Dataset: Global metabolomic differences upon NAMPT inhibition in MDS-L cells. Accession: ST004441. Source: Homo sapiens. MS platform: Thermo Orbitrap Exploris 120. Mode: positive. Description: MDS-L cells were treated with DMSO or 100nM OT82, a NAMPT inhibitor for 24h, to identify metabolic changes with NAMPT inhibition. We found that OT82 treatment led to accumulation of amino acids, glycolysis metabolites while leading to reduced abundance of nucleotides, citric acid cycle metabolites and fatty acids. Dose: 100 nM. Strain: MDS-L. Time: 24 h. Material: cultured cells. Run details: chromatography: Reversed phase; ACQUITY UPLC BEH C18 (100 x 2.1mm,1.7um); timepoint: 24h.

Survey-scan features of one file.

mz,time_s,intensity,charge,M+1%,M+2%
814.689,123,5.5e4,-,-,-
383.259,123,5.4e4,-,-,-
323.183,123,5.1e4,-,-,-
214.601,123,4.7e4,-,-,-
329.316,123,4.7e4,-,-,-
271.227,123,4.6e4,-,-,-
388.270,123,3.7e4,-,-,-
740.558,123,3.7e4,-,-,-
374.254,123,3.5e4,-,-,-
437.215,123,3.4e4,-,-,-
228.269,123,3.6e5,1,15,-
313.237,123,2.8e5,1,19,-
762.592,123,2.4e5,-,-,-
322.186,123,2.0e5,-,-,-
704.523,123,1.5e5,-,-,-
375.212,123,1.2e5,-,-,-
718.539,123,1.0e5,-,-,-
277.128,123,9.1e4,-,-,-
195.138,123,7.9e4,-,-,-
240.232,123,7.5e4,-,-,-
794.606,123,7.2e4,-,-,-
731.542,123,6.9e4,-,-,-
716.560,123,5.2e4,-,-,-
234.114,123,4.9e4,-,-,-
439.231,123,4.7e4,-,-,-
341.262,123,4.2e4,-,-,-
833.588,123,4.1e4,-,-,-
277.216,123,4.1e4,-,-,-
311.183,123,3.6e4,-,-,-
374.290,123,3.5e4,-,-,-
364.233,123,3.2e4,-,-,-
405.285,123,1.8e5,-,-,-
327.142,123,1.8e5,-,-,-
350.217,123,1.2e5,-,-,-
769.558,123,7.7e4,-,-,-
812.617,123,6.5e4,-,-,-
480.345,123,4.2e4,-,-,-
154.967,123,3.6e4,-,-,-
333.167,123,3.4e4,-,-,-
185.117,123,3.3e4,-,-,-
230.175,123,3.2e4,-,-,-
300.290,123,2.0e5,-,-,-
418.280,123,6.4e4,-,-,-
355.211,123,4.4e4,-,-,-
321.240,123,3.8e4,-,-,-
169.086,123,3.1e4,-,-,-
389.193,123,2.9e4,-,-,-
395.204,124,4.1e5,1,22,-
293.172,124,8.6e4,-,-,-
744.555,124,8.1e4,1,47,-
341.157,124,7.5e4,-,-,-
199.169,124,6.6e4,-,-,-
270.316,124,5.4e4,-,-,-
157.122,124,5.3e4,-,-,-
333.204,124,4.2e4,-,-,-
316.248,124,4.0e4,-,-,-
155.143,124,3.1e4,-,-,-
211.133,124,1.3e5,-,-,-
257.172,124,1.3e5,-,-,-
306.895,124,8.3e4,-,-,-
347.219,124,4.6e4,-,-,-
764.559,124,4.5e4,-,-,-
235.190,124,3.8e4,-,-,-
157.013,124,3.5e4,-,-,-
314.233,124,3.3e4,-,-,-
463.230,124,3.0e4,-,-,-
405.225,124,2.8e4,-,-,-
374.327,124,2.2e5,-,-,-
158.964,124,1.9e5,-,-,-
385.183,124,1.0e5,-,-,-
351.214,124,9.9e4,-,-,-
330.228,124,5.2e4,-,-,-
347.183,124,4.4e4,-,-,-
411.178,124,4.0e4,-,-,-
442.870,124,3.8e4,-,-,-
308.890,124,3.7e4,-,-,-
239.128,124,3.5e4,-,-,-
372.311,124,1.8e5,-,-,-
242.284,124,1.5e5,-,-,-
136.022,124,1.1e5,-,-,-
420.764,124,8.9e4,-,-,-
353.299,124,8.1e4,-,-,-
265.177,124,6.7e4,-,-,-
335.219,124,6.0e4,-,-,-
163.075,124,5.5e4,-,-,-
488.286,124,3.0e4,-,-,-
109.023,125,4.7e5,-,-,-
316.321,125,3.0e5,1,25,-
69.070,125,2.2e5,-,-,-
143.143,125,1.3e5,-,-,-
465.210,125,1.1e5,-,-,-
199.130,125,7.0e4,-,-,-
312.289,125,6.4e4,-,-,-
269.211,125,6.2e4,-,-,-
464.314,125,5.3e4,-,-,-
210.185,125,5.2e4,-,-,-
719.543,125,4.1e4,-,-,-
272.295,125,1.5e5,-,-,-
223.169,125,1.1e5,-,-,-
505.335,125,5.5e4,-,-,-
